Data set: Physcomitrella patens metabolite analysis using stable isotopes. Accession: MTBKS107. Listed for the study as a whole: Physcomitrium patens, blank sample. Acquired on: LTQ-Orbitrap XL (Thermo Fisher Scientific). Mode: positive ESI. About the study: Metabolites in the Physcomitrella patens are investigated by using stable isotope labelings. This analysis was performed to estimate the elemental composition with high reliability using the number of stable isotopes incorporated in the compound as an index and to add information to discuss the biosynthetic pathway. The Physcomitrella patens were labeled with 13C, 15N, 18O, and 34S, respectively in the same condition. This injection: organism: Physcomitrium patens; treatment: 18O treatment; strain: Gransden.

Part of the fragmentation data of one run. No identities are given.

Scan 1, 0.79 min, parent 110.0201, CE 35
66.0614 [142]
69.0051 [189]
93.1220 [253]
95.8564 [1000]
104.9412 [174]

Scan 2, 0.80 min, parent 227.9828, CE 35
186.9275 [1000]

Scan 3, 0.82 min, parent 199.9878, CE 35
155.0137 [35]
158.1980 [266]
158.9669 [1000]
160.0450 [69]
176.8996 [24]

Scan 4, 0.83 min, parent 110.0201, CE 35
89.5766 [1000]
98.4221 [225]

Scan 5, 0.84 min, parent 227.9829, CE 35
186.9799 [1000]

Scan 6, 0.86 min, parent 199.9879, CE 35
155.0253 [38]
158.0564 [229]
159.0053 [1000]
160.0235 [54]

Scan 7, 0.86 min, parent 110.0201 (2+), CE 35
89.7170 [1000]
98.4856 [184]

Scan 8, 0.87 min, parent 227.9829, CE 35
186.8868 [1000]

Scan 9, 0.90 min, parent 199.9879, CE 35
155.1667 [26]
158.1463 [247]
159.0063 [1000]
159.9668 [56]
176.9002 [21]

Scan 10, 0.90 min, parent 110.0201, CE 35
89.6106 [1000]
98.4641 [206]

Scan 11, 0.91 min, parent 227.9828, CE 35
186.9322 [1000]

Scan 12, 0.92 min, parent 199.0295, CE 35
74.0647 [167]
100.1224 [71]
153.0061 [47]
157.1641 [36]
158.0551 [1000]
181.0696 [32]
